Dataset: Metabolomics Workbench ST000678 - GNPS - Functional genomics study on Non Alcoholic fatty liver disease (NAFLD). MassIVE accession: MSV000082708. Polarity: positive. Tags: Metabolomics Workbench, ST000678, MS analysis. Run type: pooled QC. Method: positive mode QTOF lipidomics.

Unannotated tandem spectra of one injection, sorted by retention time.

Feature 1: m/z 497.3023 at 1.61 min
m/e                 relative abundance
479.3338            100
184.0729            100
185.0759            52
104.1072            31
314.2781            14
105.1104            13
124.9996            11
495.7639            9
86.0976             7
420.2588            6
258.1101            5
313.2727            5
166.0623            4

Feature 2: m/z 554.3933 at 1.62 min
m/e                 relative abundance
496.3405            100
554.3940            14
184.0728            11
478.3292            7

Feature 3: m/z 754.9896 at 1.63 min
m/e                 relative abundance
518.3204            100
496.3405            73
754.9915            39
459.2469            17
184.0738            6
478.3288            5

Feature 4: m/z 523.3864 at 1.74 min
m/e                 relative abundance
184.0732            100
505.3491            63
185.0762            29
104.1075            21
340.2933            6
124.9994            5
105.1104            5
521.6951            5

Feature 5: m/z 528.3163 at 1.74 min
m/e                 relative abundance
528.3154            100
469.2929            64
387.2919            13
104.1066            10
339.2910            8
510.2954            7
511.3783            6
425.2654            4
161.0178            4
498.7781            3
526.6785            3
345.2962            3
475.3861            3
504.3384            3
526.6315            3

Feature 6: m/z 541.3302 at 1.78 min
m/e                 relative abundance
541.3240            100
504.3468            10
457.2007            4
104.1072            4
511.7836            4
523.4286            3
505.4236            3
321.2064            2
504.2662            2
482.3593            2
483.3564            2
523.4589            2
501.2127            1
539.5906            1
506.4480            1
240.1003            1
339.3020            1
281.2479            1

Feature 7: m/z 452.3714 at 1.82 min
m/e                 relative abundance
452.3771            100
417.3429            16
389.3402            13
279.2297            11
399.3239            8
435.3496            3
85.0277             2
435.3800            2
381.3286            1
375.3383            1
319.2652            1
291.2695            1
417.2836            1
137.1360            1
67.0569             1
121.1056            1
95.0862             1
255.1532            1

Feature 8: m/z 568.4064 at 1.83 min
m/e                 relative abundance
510.3559            100
184.0733            18
568.4092            17

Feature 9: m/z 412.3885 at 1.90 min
m/e                 relative abundance
412.3857            100
59.0640             28
394.3422            14
395.2798            13
377.3063            12
359.3034            6
225.1425            5
395.3276            5
395.3115            3
371.2531            3
313.2870            3
88.1158             2
57.0703             2
283.1904            1

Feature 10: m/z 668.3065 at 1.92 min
m/e                 relative abundance
651.2852            100
668.3154            26
595.2202            12
608.3267            11
633.2733            9
577.2118            8
609.3145            8

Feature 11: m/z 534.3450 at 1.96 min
m/e                 relative abundance
534.3418            100
475.2680            25
517.2553            12
474.2659            6
119.0839            2
104.1064            2
146.9804            1

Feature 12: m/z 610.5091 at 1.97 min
m/e                 relative abundance
575.4603            100
593.4727            78
557.4550            36
610.5033            32
435.3486            11
279.2316            10
510.3501            8
539.4536            7
389.3473            6
403.3513            5
463.3380            5

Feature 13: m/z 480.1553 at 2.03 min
m/e                 relative abundance
281.0498            100
223.0634            71
297.0826            52
463.1308            51
371.1015            35
207.0309            34
355.0710            30
339.2907            21
445.1267            15
480.1544            14
267.0000            11
149.0448            8
341.0134            8
167.0560            7
462.3020            6

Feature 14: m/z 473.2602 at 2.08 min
m/e                 relative abundance
473.2666            100
59.0636             12
413.2514            2
455.3451            2
456.3346            2
456.3847            2
301.1390            1
420.3745            1
438.3800            1
406.3471            1
353.2327            1
109.1073            1
159.1266            1

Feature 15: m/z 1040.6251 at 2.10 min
m/e                 relative abundance
510.3543            100
509.3747            13
508.3745            10
546.3497            4

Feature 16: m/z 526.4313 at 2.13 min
m/e                 relative abundance
526.4292            100
509.4045            21
327.1987            21
184.0723            20
509.1891            13
185.0754            9
186.0780            6
133.0855            6
177.1121            3
453.1236            3
89.0608             3
491.3850            2
508.3668            1
315.2939            1
223.0543            1
239.1485            1

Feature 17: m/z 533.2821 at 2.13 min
m/e                 relative abundance
533.2781            100
119.0870            16
120.0903            10
474.2647            6
133.0663            3
413.1866            3
399.2099            3
121.0915            2
236.1528            2
237.1702            2
134.0686            2
473.2662            2
135.0815            2
244.1067            1
265.1335            1
398.2160            1
263.1336            1
412.1789            1

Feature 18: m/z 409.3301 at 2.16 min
m/e                 relative abundance
391.3168            100
392.2612            86
392.3497            53
151.0736            50
191.1080            44
167.0027            43
193.1227            35
321.2508            33
373.3115            33
148.9934            32
179.1084            27
392.2353            27
307.2143            27
308.2088            24
279.1209            23
392.2444            20
219.1389            20
167.9985            20

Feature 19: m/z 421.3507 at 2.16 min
m/e                 relative abundance
421.3559            100
239.1501            68
256.9916            22
403.3245            18
361.1635            13
320.2059            12
319.1889            12
59.0623             10
375.3213            9
361.1354            9
143.1179            8
133.0889            5
256.9597            4
245.2256            4

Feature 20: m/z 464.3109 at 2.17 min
m/e                 relative abundance
464.3110            100
292.2963            17
447.3450            12
446.3070            12
310.3059            11
429.3326            9
88.1144             9
411.3212            4
223.1709            3
421.2797            3
223.0638            3
282.0610            3
171.1368            2
401.3358            2
356.0678            2
390.2683            1
281.0533            1
187.1478            1

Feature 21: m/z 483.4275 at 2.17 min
m/e                 relative abundance
466.3846            100
284.1786            61
283.1750            58
133.0887            20
89.0598             18
177.1111            14
283.0534            8
134.0913            8
300.0769            8
466.1278            7
226.0622            7
223.0581            6
465.3824            6
284.0517            5
240.1520            4
374.1155            4
225.0641            4

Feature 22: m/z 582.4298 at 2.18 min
m/e                 relative abundance
524.3704            100
184.0726            29
582.4212            20
547.4328            5

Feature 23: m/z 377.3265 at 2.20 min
m/e                 relative abundance
377.3214            100
195.1225            72
295.1936            66
256.9637            53
321.0382            23
217.0546            12
133.0865            12
317.1821            11
89.0619             10
336.2177            10
177.1160            7
261.0502            5
261.0345            4

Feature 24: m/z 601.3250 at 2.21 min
m/e                 relative abundance
601.3235            100
71.0617             13
345.2123            7
583.3608            2
59.0627             1
301.1272            1
301.2178            1

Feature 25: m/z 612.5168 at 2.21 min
m/e                 relative abundance
577.4820            100
595.4857            84
559.4691            39
612.5183            22
435.3420            12
391.3581            10
405.3684            7
279.2275            6
541.4602            5
523.4574            4

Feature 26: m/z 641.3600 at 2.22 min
m/e                 relative abundance
641.3599            100
111.0928            29
524.3831            8
581.3539            7
583.2535            7
581.4376            6
581.3359            6
581.2371            3
581.2605            3
363.0678            2
487.2591            2
346.3158            2
583.2307            2
546.3356            2
184.0800            1
453.3698            1
109.0786            1
221.1092            1

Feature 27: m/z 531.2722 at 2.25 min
m/e                 relative abundance
531.2745            100
119.0860            33
472.3061            10
397.2002            7
133.0648            7
411.1803            5
263.1256            4
307.1175            3
235.1472            2
471.2946            2
342.3058            1

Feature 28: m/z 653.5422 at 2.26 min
m/e                 relative abundance
653.5460            100
552.4396            32
295.1954            11
593.3898            10
123.0926            9
59.0633             8
551.4263            8
296.1970            5
612.4583            4
546.3492            3
593.3260            3
259.1743            2
593.4481            2
593.2489            2
524.3554            2
635.4430            2
593.4827            2
524.3683            2

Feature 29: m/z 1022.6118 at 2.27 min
m/e                 relative abundance
492.3440            100
1022.6115           31
546.3541            11
547.3693            5

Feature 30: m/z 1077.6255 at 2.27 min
m/e                 relative abundance
546.3494            100
547.3533            77
1077.6251           70
487.2764            6
488.2760            4

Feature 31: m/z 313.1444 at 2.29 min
m/e                 relative abundance
295.1952            100
149.0223            75
91.0540             55
313.1460            52
205.0841            27
281.2531            12
119.0839            7
296.2767            4
281.2093            4

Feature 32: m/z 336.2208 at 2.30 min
m/e                 relative abundance
295.1934            100

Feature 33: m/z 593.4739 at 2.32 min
m/e                 relative abundance
593.4719            100
558.4617            25
576.4631            20
575.4670            17
557.4449            8
552.4366            8
296.2039            6
576.5115            4
414.3457            4
295.1918            3
305.2474            3
155.1172            2
389.3181            2
558.4293            2
557.4801            2
177.1296            2
462.3819            2
461.3385            2

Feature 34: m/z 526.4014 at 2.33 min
m/e                 relative abundance
184.0733            100
508.3658            87
185.0757            47
186.0772            33
104.1081            25
105.1113            10
524.7029            7
343.3127            6
124.9993            5
86.0981             5

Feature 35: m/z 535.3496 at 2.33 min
m/e                 relative abundance
524.3693            100
487.2808            33
506.3553            17
341.2954            15
490.3096            14
184.0722            13
104.1102            8
119.0796            8
195.0620            7
356.2083            6
526.3607            6
255.1521            5
526.9340            4
525.3703            4
518.2836            4
221.0086            4
447.2890            4

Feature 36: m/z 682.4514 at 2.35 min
m/e                 relative abundance
554.3351            100
622.3392            93
682.4467            32
104.1078            8
543.3318            6
562.3190            6
605.1772            6
622.2775            6
506.2932            5
661.2372            4
546.3641            4

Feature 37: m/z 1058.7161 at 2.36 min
m/e                 relative abundance
1058.7205           100
1047.7391           30
524.3684            9
546.3553            5
1055.3038           3
487.2816            1

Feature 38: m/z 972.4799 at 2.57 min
m/e                 relative abundance
637.3041            100
654.3310            34
972.4786            25
581.2424            17
638.3115            6

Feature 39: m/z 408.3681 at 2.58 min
m/e                 relative abundance
195.1226            100
391.3397            88
408.3644            62
89.0605             16
133.0855            14
177.1116            6

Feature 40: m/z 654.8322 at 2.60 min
m/e                 relative abundance
637.3049            100
581.2426            53
638.3101            34
525.1799            16
582.2466            11
337.0241            5
393.0865            5

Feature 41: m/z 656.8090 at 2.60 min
m/e                 relative abundance
639.3117            100
637.3025            75
583.2479            36
656.8044            29
581.2391            27
654.3354            12
582.2452            9
640.3173            7
525.1791            6
527.1858            6
638.3112            5

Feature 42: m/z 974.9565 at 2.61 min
m/e                 relative abundance
637.3037            100
659.2857            74
974.9559            73
654.3281            21
581.2415            15
638.3029            12
639.3141            6
966.4460            5

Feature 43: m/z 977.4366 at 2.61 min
m/e                 relative abundance
977.4344            100
659.2874            95
660.2916            5

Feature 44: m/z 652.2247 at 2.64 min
m/e                 relative abundance
635.2911            100
637.2980            16
579.2164            8
581.2542            4
523.1829            4
644.3174            4

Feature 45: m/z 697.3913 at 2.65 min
m/e                 relative abundance
637.3036            100
581.2414            32
525.1788            8

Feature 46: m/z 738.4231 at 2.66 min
m/e                 relative abundance
738.4144            100
637.3032            31
102.1287            15
581.2422            10
102.0918            3
525.1801            2

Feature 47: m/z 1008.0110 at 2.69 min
m/e                 relative abundance
637.3034            100
724.4111            91
638.3073            50
725.4088            43
1008.0173           36
654.3279            19
581.2410            12
659.3001            9
655.3282            7
582.2470            5
88.1129             5
659.2698            5

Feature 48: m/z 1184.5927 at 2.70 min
m/e                 relative abundance
531.2736            100
1184.5988           53
637.3042            15
548.3005            8
654.3264            5
397.1993            5

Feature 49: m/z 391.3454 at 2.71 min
m/e                 relative abundance
149.0232            100
391.3502            16
167.0323            15
279.1600            10
309.2065            6
261.1469            6
195.1210            5

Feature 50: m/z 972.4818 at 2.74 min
m/e                 relative abundance
637.3036            100
654.3294            30
972.4775            29
581.2440            13
638.3100            5

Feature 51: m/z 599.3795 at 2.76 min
m/e                 relative abundance
599.3804            100
470.2285            44
531.2721            36
364.1850            14
219.1734            14
526.2956            11
119.0846            5
581.4992            5
69.0463             4
163.1095            4
564.4890            3
397.2033            3
539.3411            3
320.3168            3
411.1827            3
179.1061            2
581.4247            2
107.0507            2

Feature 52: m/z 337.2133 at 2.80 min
m/e                 relative abundance
59.0630             100
337.2141            76
305.2440            5
319.2785            4

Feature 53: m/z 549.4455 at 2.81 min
m/e                 relative abundance
532.2797            100
119.0855            12
398.2025            7
120.0881            6
531.4413            5
549.4500            5
412.1898            4

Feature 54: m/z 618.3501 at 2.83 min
m/e                 relative abundance
88.1136             100
340.2560            20
531.2671            16
339.2519            13
337.2309            10
531.2877            9
616.4597            9
338.2375            8
558.3452            5
411.1830            4

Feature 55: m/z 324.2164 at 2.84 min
m/e                 relative abundance
149.0201            100
279.1597            75
205.0796            17
307.2299            9
307.2491            9
307.2689            9
282.1838            9
242.2445            8
205.0992            5
81.0709             5

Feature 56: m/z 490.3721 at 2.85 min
m/e                 relative abundance
490.3752            100
455.3243            29
285.2398            15
455.2829            10
447.2790            6
472.4144            3
100.1075            3
259.1519            2
135.1112            2

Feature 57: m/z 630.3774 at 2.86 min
m/e                 relative abundance
531.2765            100
531.2615            98
119.0871            46
100.1134            46
518.9814            25
397.2113            22
177.0956            20
307.1203            19
100.1067            11
161.0931            5

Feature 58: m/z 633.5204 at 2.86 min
m/e                 relative abundance
633.5120            100
59.0643             5
353.2182            4
102.1262            2
513.3347            2
573.3739            1
103.0850            1

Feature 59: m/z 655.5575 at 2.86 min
m/e                 relative abundance
638.3074            100
582.2486            31
655.5620            12
526.1808            7
581.2439            5

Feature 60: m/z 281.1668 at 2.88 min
m/e                 relative abundance
151.0278            100
150.0275            92
149.0244            58
281.1649            38
207.0926            31
206.0869            8
121.0300            5
205.0892            4

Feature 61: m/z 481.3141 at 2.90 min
m/e                 relative abundance
481.3170            100
463.3879            9
59.0639             8
446.3611            5
445.3391            5
417.3167            5
239.1420            3
167.9931            2
463.3636            2
428.3451            2

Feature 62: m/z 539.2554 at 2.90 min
m/e                 relative abundance
539.2559            100
159.0806            19
483.2002            8
175.0155            7
231.0800            4
253.1163            4
483.1808            3
107.0489            3
184.0719            3
373.0978            3
522.4271            3
357.0707            2
104.1069            1
185.0824            1
145.0661            1
59.0621             1
131.0457            1
144.0544            1

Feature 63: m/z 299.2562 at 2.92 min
m/e                 relative abundance
281.2513            100
187.0011            61
130.9378            40
243.0720            34
281.0519            32
267.2332            23
95.0842             15
133.1058            14
245.2355            13
153.0168            13
180.9786            11
263.2382            10
109.1029            9
253.2419            8
253.2599            8
151.0286            8
83.0870             8
243.0544            7

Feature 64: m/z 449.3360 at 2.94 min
m/e                 relative abundance
59.0626             100
431.3751            85
151.0320            15
121.1019            13
59.0791             13

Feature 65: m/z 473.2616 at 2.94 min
m/e                 relative abundance
473.2617            100
88.1126             38
59.0629             22
413.2632            11
88.0776             2

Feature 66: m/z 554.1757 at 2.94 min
m/e                 relative abundance
371.1007            100
355.0696            65
554.1722            34
223.0636            23
281.0498            17
266.9991            16
537.1515            12
207.0335            9
519.1385            7
297.0816            5

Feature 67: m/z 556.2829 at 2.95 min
m/e                 relative abundance
373.0967            100
539.2513            98
357.0700            48
371.1002            29
372.1058            21
355.0706            21
223.0644            16
159.0798            15
356.0714            14
483.1893            12
283.0512            12
539.1474            12
225.0595            11
268.9971            10
281.0527            9
266.9997            8
556.2797            7
207.0323            6

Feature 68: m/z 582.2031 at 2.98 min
m/e                 relative abundance
303.1501            100
371.0881            33
371.1059            22

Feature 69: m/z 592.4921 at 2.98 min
m/e                 relative abundance
575.4686            100
557.4562            89
592.4851            59
539.4404            14
279.2368            12
403.3651            11
521.4496            11
575.3378            7
389.3502            6
521.4223            6
461.3612            5
387.3745            4

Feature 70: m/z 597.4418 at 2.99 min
m/e                 relative abundance
597.4444            100
404.3616            7
562.4799            5
579.5164            5
59.0632             5
561.4897            5
281.2450            5
544.3643            5
544.4745            5
317.2773            3
579.4963            2
580.5105            2
137.0574            2
455.1372            2
562.5046            2
580.4836            2
281.2634            2
301.1420            2

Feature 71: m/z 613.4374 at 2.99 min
m/e                 relative abundance
613.4287            100
578.4880            95
596.4937            72
560.4808            28
279.2303            24
335.1210            20
298.2438            19
301.1407            15
280.2364            15
406.3790            14
316.2562            14
297.2460            11
553.2610            9
315.2661            9
392.3623            8
596.3658            6
532.4831            5
317.2740            5

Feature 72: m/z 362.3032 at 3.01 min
m/e                 relative abundance
327.2508            100
345.2566            56
277.2138            29
215.1453            25
172.9819            23
345.2868            16
345.3025            16
313.2690            15
302.1480            15
253.2185            14
241.9793            13
81.0753             8
309.2414            8

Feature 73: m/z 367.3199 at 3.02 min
m/e                 relative abundance
88.1127             100
89.1162             38
322.3132            10
335.3065            5

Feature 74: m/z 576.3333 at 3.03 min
m/e                 relative abundance
531.2744            100
576.3376            76
119.0866            16
558.4555            12
397.1957            10
307.1170            9
411.1784            7
540.4517            5
133.0627            5
263.1245            5
397.2101            4
